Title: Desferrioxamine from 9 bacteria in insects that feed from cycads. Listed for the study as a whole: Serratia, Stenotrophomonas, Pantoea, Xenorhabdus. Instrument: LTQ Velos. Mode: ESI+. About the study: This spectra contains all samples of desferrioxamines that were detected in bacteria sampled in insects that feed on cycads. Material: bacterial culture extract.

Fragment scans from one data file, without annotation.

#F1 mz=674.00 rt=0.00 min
<mass_to_charge>244.023 504.065</mass_to_charge>
<height>11 100</height>

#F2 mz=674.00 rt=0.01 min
<mass_to_charge>244.024 504.066</mass_to_charge>
<height>11 100</height>

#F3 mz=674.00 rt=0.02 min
<mass_to_charge>244.024 504.070</mass_to_charge>
<height>11 100</height>

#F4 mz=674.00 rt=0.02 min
<mass_to_charge>244.024 504.068</mass_to_charge>
<height>11 100</height>

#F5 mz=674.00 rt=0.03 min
<mass_to_charge>244.023 504.065</mass_to_charge>
<height>11 100</height>

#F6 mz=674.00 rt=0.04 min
<mass_to_charge>244.022 504.068</mass_to_charge>
<height>11 100</height>

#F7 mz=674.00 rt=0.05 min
<mass_to_charge>244.022 504.066</mass_to_charge>
<height>11 100</height>

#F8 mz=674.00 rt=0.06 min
<mass_to_charge>244.024 504.070</mass_to_charge>
<height>11 100</height>

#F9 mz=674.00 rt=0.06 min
<mass_to_charge>244.024 504.075</mass_to_charge>
<height>11 100</height>

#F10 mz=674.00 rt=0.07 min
<mass_to_charge>244.023 504.071</mass_to_charge>
<height>11 100</height>

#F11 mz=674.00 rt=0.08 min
<mass_to_charge>244.024 504.077</mass_to_charge>
<height>11 100</height>

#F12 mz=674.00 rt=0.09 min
<mass_to_charge>244.024 504.080</mass_to_charge>
<height>10 100</height>

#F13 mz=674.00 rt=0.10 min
<mass_to_charge>244.027 504.079</mass_to_charge>
<height>10 100</height>

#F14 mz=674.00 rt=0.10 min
<mass_to_charge>244.024 504.078</mass_to_charge>
<height>10 100</height>

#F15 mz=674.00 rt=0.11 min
<mass_to_charge>244.025 504.079</mass_to_charge>
<height>10 100</height>

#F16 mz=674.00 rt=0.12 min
<mass_to_charge>244.027 504.082</mass_to_charge>
<height>10 100</height>

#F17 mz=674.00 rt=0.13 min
<mass_to_charge>244.028 504.082</mass_to_charge>
<height>10 100</height>

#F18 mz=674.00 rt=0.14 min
<mass_to_charge>244.030 504.081</mass_to_charge>
<height>10 100</height>

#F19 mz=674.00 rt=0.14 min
<mass_to_charge>244.029 504.077</mass_to_charge>
<height>11 100</height>

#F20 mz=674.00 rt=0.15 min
<mass_to_charge>244.029 504.082</mass_to_charge>
<height>10 100</height>

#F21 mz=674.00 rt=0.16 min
<mass_to_charge>244.028 504.077</mass_to_charge>
<height>10 100</height>

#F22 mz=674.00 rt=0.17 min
<mass_to_charge>244.029 504.082</mass_to_charge>
<height>10 100</height>

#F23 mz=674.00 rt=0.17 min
<mass_to_charge>244.030 504.088</mass_to_charge>
<height>10 100</height>

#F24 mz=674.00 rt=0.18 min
<mass_to_charge>244.030 504.088</mass_to_charge>
<height>10 100</height>

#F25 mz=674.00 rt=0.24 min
<mass_to_charge>244.033 504.089</mass_to_charge>
<height>10 100</height>

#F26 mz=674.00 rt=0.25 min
<mass_to_charge>244.033 504.088</mass_to_charge>
<height>10 100</height>

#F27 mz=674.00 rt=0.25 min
<mass_to_charge>244.031 504.083</mass_to_charge>
<height>10 100</height>

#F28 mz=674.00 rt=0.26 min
<mass_to_charge>244.032 504.083</mass_to_charge>
<height>10 100</height>

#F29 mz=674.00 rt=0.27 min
<mass_to_charge>244.032 504.090</mass_to_charge>
<height>10 100</height>

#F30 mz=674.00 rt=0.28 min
<mass_to_charge>244.032 504.089</mass_to_charge>
<height>10 100</height>

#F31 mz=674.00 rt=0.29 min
<mass_to_charge>244.032 504.090</mass_to_charge>
<height>10 100</height>

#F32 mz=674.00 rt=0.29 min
<mass_to_charge>244.032 504.092</mass_to_charge>
<height>10 100</height>

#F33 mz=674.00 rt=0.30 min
<mass_to_charge>244.033 504.091</mass_to_charge>
<height>10 100</height>

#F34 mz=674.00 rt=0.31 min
<mass_to_charge>244.032 504.089</mass_to_charge>
<height>10 100</height>

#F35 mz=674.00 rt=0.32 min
<mass_to_charge>244.031 504.097</mass_to_charge>
<height>10 100</height>

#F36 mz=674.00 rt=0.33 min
<mass_to_charge>244.030 504.094</mass_to_charge>
<height>10 100</height>

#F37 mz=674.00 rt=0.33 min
<mass_to_charge>244.030 504.089</mass_to_charge>
<height>11 100</height>
